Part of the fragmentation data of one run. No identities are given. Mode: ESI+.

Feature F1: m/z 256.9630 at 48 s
[
• (173.132, 85)
• (196.910, 85)
• (240.148, 132)
• (256.959, 349)
• (256.964, 1000)
]

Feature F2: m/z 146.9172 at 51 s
[
• (59.070, 35)
• (84.045, 35)
• (101.057, 35)
• (102.926, 35)
• (102.930, 70)
• (105.005, 35)
• (117.063, 35)
• (130.054, 35)
• (146.918, 1000)
• (146.921, 570)
]

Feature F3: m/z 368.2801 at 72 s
[
• (59.066, 57)
• (88.111, 57)
• (89.120, 57)
• (101.108, 57)
• (217.146, 57)
• (326.135, 57)
• (351.233, 81)
• (368.278, 1000)
]

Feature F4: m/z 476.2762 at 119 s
[
• (59.070, 89)
• (335.251, 277)
• (458.256, 179)
• (459.273, 366)
• (468.319, 179)
• (476.272, 1000)
• (476.278, 1000)
]

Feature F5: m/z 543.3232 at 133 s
[
• (59.068, 49)
• (390.286, 49)
• (484.254, 152)
• (499.116, 49)
• (502.046, 49)
• (507.287, 49)
• (512.522, 49)
• (526.294, 49)
• (543.317, 500)
• (543.327, 1000)
]

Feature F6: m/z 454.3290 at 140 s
[
• (104.101, 30)
• (349.839, 30)
• (349.977, 30)
• (354.210, 30)
• (365.983, 30)
• (366.332, 30)
• (394.252, 30)
• (395.260, 30)
• (410.167, 30)
• (413.261, 30)
• (437.346, 60)
• (454.330, 1000)
]

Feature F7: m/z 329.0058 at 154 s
[
• (98.982, 142)
• (98.988, 142)
• (174.990, 388)
• (174.998, 211)
• (176.984, 107)
• (176.990, 246)
• (250.990, 107)
• (250.999, 211)
• (252.990, 177)
• (252.999, 388)
• (253.004, 284)
• (329.004, 1000)
]

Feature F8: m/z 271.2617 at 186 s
[
• (57.069, 34)
• (57.080, 67)
• (271.258, 624)
• (271.263, 1000)
]

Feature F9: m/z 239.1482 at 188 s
[
• (89.058, 131)
• (133.080, 85)
• (133.090, 131)
• (155.082, 174)
• (163.076, 85)
• (177.109, 85)
• (197.091, 85)
• (197.106, 131)
• (239.146, 962)
• (239.151, 1000)
]

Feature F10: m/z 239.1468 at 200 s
[
• (89.059, 113)
• (89.062, 85)
• (133.085, 225)
• (133.088, 85)
• (177.112, 55)
• (180.980, 55)
• (197.106, 55)
• (197.130, 55)
• (197.954, 27)
• (221.072, 27)
• (221.109, 27)
• (221.141, 27)
• (239.149, 1000)
]

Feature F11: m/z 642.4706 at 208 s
[
• (59.059, 49)
• (59.066, 151)
• (583.411, 97)
• (584.405, 199)
• (584.412, 248)
• (584.422, 199)
• (642.465, 1000)
• (642.475, 699)
]

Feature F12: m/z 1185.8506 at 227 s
[
• (546.347, 46)
• (1176.889, 46)
• (1182.033, 46)
• (1185.834, 954)
• (1185.859, 1000)
]

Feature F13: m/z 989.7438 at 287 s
[
• (588.648, 46)
• (669.846, 46)
• (823.104, 46)
• (844.728, 46)
• (861.453, 46)
• (865.780, 46)
• (865.979, 46)
• (867.156, 46)
• (867.880, 46)
• (875.543, 46)
• (890.903, 46)
• (967.629, 96)
• (989.729, 1000)
• (989.743, 671)
]

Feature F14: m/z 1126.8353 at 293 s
[
• (57.071, 64)
• (340.327, 64)
• (379.275, 64)
• (692.918, 64)
• (867.073, 64)
• (890.372, 64)
• (942.692, 64)
• (962.626, 64)
• (967.278, 64)
• (971.999, 64)
• (981.718, 64)
• (1126.820, 930)
• (1126.834, 738)
• (1126.844, 1000)
]

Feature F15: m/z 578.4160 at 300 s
[
• (59.063, 49)
• (561.483, 97)
• (578.409, 1000)
• (578.419, 995)
]

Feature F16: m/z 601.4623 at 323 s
[
• (177.114, 80)
• (592.929, 80)
• (593.428, 80)
• (601.454, 916)
• (601.461, 1000)
• (601.468, 671)
]

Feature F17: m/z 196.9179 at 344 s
[
• (57.070, 122)
• (113.036, 500)
• (152.927, 500)
• (155.079, 500)
• (155.082, 378)
• (155.086, 500)
• (196.914, 1000)
]

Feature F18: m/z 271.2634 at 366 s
[
• (59.063, 49)
• (271.263, 1000)
• (271.267, 951)
]

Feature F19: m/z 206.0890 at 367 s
[
• (57.070, 54)
• (146.914, 223)
• (149.019, 609)
• (149.023, 446)
• (149.026, 500)
• (149.033, 168)
• (150.021, 609)
• (150.025, 946)
• (150.028, 1000)
• (206.091, 109)
]

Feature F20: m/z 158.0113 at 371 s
[
• (54.985, 36)
• (54.994, 36)
• (97.997, 38)
• (98.970, 115)
• (98.973, 479)
• (98.977, 728)
• (98.984, 171)
• (113.986, 36)
• (140.072, 36)
• (158.011, 1000)
]

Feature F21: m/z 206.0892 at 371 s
[
• (146.914, 201)
• (149.020, 402)
• (149.023, 299)
• (150.025, 902)
• (150.028, 1000)
• (206.087, 152)
]

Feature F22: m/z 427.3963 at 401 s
[
• (185.115, 1000)
• (297.239, 338)
• (315.237, 130)
• (315.252, 260)
• (315.260, 260)
• (315.267, 195)
• (427.392, 597)
]

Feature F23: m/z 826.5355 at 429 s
[
• (110.940, 32)
• (804.536, 63)
• (808.585, 63)
• (826.530, 940)
• (826.546, 1000)
]

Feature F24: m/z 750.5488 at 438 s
[
• (165.088, 54)
• (184.077, 54)
• (538.913, 54)
• (582.760, 54)
• (600.960, 54)
• (618.892, 54)
• (623.530, 54)
• (626.872, 54)
• (646.213, 54)
• (665.422, 54)
• (675.203, 54)
• (680.121, 54)
• (750.538, 1000)
• (750.549, 723)
]

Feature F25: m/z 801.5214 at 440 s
[
• (184.075, 46)
• (742.463, 93)
• (778.521, 93)
• (801.522, 1000)
• (801.530, 569)
]

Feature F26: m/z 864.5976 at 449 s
[
• (802.525, 163)
• (806.553, 283)
• (864.592, 1000)
• (864.600, 891)
]

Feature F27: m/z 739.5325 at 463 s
[
• (184.069, 139)
• (739.521, 1000)
• (739.533, 937)
]

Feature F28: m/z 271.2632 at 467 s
[
• (59.061, 49)
• (59.065, 49)
• (163.141, 98)
• (271.262, 1000)
• (271.267, 701)
]

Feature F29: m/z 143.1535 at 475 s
[
• (82.998, 115)
• (84.078, 236)
• (84.084, 236)
• (84.087, 178)
• (101.007, 115)
• (101.109, 408)
• (101.952, 115)
• (102.089, 115)
• (125.023, 115)
• (143.150, 1000)
• (143.156, 765)
]

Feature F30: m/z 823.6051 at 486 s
[
• (764.552, 108)
• (765.545, 833)
• (765.553, 554)
• (765.561, 882)
• (765.572, 667)
• (765.584, 500)
• (823.603, 936)
• (823.611, 1000)
]

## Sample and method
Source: Homo sapiens
Preparation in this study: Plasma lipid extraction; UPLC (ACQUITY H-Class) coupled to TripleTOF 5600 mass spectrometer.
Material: plasma
Dataset: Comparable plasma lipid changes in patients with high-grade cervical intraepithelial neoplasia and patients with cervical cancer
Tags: Cervical cancer, Lipid metabolism
